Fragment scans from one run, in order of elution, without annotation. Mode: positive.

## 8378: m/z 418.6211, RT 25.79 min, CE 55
53.602=952  59.268=812  88.151=986  118.606=878  122.333=935  155.242=944  174.819=998  233.068=923  346.435=999  398.144=917

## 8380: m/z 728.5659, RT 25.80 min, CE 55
70.993=627  86.920=723  156.025=875  172.169=790  592.237=906  635.468=999

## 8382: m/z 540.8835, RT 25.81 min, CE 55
50.359=668  65.580=755  76.210=999  321.813=921  327.283=961

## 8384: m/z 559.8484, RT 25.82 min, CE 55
133.091=914  139.108=820  351.224=887  355.908=999

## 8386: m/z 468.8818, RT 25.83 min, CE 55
61.263=818  64.992=855  76.560=779  88.807=841  104.603=838  168.461=981  314.458=999

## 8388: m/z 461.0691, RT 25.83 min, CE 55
51.681=694  59.870=750  61.223=773  68.328=781  73.567=904  115.224=846  126.356=989  126.568=883  148.836=999  150.766=918

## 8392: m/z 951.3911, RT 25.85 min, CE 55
70.685=733  91.684=701  120.942=743  120.952=767  138.442=840  281.634=999

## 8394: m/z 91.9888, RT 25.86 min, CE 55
54.873=818  66.082=944  70.250=914  82.514=999

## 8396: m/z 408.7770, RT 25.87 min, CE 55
51.938=658  52.583=749  75.404=786  93.290=900  98.386=890  118.531=829  121.979=811  127.512=796  140.630=828  178.670=799  188.745=887  204.387=883  335.605=999

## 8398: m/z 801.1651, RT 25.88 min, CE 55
56.128=786  61.982=736  104.478=907  105.265=770  108.444=871  118.521=823  119.184=834  120.421=889  159.673=839  353.431=999

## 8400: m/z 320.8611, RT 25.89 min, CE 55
51.023=616  56.095=690  61.788=700  87.361=796  95.338=815  106.201=999  125.308=824

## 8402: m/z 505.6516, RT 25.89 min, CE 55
53.034=737  53.168=759  86.148=896  92.236=870  104.250=827  128.068=898  139.408=830  164.591=831  423.612=999

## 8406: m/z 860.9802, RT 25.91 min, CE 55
64.689=889  70.352=795  78.509=861  83.827=754  105.555=989  109.628=827  109.979=874  124.173=958  167.717=882  478.495=999

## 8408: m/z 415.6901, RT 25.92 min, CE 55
52.784=654  54.414=689  64.686=676  91.165=780  105.076=772  126.616=739  135.389=877  169.622=999  247.962=826  258.571=807  309.483=915

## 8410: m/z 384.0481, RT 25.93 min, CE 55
54.257=782  60.652=859  97.838=999  108.696=841  118.794=803  155.922=823  326.878=904

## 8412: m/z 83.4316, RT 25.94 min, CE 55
56.402=850  63.593=898  64.790=999  74.622=892

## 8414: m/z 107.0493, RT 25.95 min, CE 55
58.270=875  60.445=843  65.075=908  84.676=999

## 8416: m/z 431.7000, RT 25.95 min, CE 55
61.917=603  209.187=766  232.215=999  249.307=723  342.049=867  355.847=720

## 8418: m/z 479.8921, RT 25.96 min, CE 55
51.990=822  61.045=836  66.013=832  149.192=999

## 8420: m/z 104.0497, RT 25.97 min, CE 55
52.709=925  70.729=942  88.310=999

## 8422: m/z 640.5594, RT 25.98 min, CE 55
72.891=855  121.007=816  170.133=823  368.949=999

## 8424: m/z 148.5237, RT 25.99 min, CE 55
81.912=837  138.467=999

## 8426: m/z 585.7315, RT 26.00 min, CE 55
60.035=713  77.234=947  87.603=744  145.574=829  175.383=817  213.523=999  260.794=857

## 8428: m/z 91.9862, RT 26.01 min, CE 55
54.520=766  59.678=831  60.123=855  64.467=971  70.955=999

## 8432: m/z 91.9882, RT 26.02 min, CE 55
50.410=961  63.376=859  64.231=774  64.266=926  66.036=900  78.342=953  89.073=999

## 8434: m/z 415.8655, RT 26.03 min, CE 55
78.743=707  84.905=853  108.772=708  120.750=999  158.520=745  191.702=851  334.725=855

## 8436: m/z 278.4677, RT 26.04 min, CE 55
57.048=736  93.884=999  137.943=821  214.141=921

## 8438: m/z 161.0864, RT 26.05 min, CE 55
59.882=878  70.143=839  72.777=841  84.469=999  85.176=897  88.024=957  91.986=930  125.772=977  126.364=907

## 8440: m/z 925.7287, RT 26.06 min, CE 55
66.133=626  69.295=596  69.986=541  94.801=630  111.756=661  228.398=696  630.409=999

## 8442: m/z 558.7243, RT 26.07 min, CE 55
50.034=717  84.058=805  177.194=978  244.147=999

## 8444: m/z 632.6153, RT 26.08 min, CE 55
53.423=709  58.607=667  63.204=690  89.347=864  112.521=963  114.843=999  124.934=945  127.967=892  128.594=883  148.203=962  181.548=933  295.539=873

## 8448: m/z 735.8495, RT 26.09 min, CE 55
68.938=874  69.003=770  80.963=872  129.169=873  344.767=999  351.187=923  518.426=995

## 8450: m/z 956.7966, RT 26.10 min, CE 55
83.038=805  338.000=999  367.972=961  521.759=974

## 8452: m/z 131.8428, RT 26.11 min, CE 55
51.058=887  51.997=804  58.066=999  72.913=911  79.062=939

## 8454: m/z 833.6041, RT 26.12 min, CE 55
87.942=713  119.937=720  229.018=784  544.746=735  690.954=999  811.274=830

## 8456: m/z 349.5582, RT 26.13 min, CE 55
73.063=718  129.155=830  280.349=913  280.776=889  286.032=999

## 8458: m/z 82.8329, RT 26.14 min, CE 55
51.789=941  52.580=966  54.051=781  60.319=911  67.952=923  68.087=999  71.805=897

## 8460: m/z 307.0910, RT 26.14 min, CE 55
54.120=745  71.250=781  184.817=852  202.975=999  214.438=778  252.211=799  276.511=813

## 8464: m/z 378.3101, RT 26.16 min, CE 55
50.540=717  60.590=675  80.134=903  109.551=917  110.613=754  200.761=823  267.285=999

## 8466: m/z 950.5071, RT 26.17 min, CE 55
66.077=725  182.137=857  272.280=717  746.801=897  837.963=999  916.799=941

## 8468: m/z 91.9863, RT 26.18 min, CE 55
50.209=944  55.303=940  66.749=930  72.326=999  79.931=902  83.733=937  83.902=958  85.263=952

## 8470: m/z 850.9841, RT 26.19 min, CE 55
147.916=666  204.154=665  391.938=827  534.569=745  564.796=926  739.357=776  748.860=999

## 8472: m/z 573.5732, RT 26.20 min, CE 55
51.016=810  61.821=822  96.188=896  96.276=818  127.416=878  179.609=860  246.372=999  548.747=978

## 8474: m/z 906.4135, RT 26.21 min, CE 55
67.723=632  68.114=596  97.516=592  153.234=699  194.262=701  224.775=656  332.971=658  337.442=772  733.607=999

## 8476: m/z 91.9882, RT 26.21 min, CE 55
50.656=999  53.928=992  57.554=942  59.049=862  70.531=827

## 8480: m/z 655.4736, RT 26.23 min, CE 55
133.176=821  139.047=817  174.136=766  184.006=999  224.086=801  359.426=820  368.092=831  459.387=939  653.859=992

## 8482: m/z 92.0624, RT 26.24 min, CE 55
53.984=923  61.995=780  64.984=771  69.049=811  75.965=999  76.053=906  77.934=953  87.046=922

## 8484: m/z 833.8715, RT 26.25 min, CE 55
166.813=864  348.069=742  377.227=890  398.662=969  553.222=999  643.923=914

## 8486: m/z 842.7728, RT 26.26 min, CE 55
412.481=805  505.527=999  593.057=824  705.157=843

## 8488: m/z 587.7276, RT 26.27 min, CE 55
56.988=739  73.907=789  160.996=853  189.888=905  231.280=848  391.441=999

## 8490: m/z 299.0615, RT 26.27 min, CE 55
52.882=959  61.871=875  67.674=870  86.307=999  110.288=978  154.954=959

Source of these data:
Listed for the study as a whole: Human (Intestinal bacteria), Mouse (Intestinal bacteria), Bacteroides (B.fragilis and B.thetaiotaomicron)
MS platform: Thermo Q-Exactive HF
Study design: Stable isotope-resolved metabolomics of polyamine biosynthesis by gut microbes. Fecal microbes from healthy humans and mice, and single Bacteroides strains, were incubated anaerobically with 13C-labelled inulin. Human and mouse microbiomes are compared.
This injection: method: Fmoc-derivatization-LC-HRMS; time: 24 h; material: microbial cells; treatment: 13C-labelled inulin tracer; sample source: mouse feces
Project: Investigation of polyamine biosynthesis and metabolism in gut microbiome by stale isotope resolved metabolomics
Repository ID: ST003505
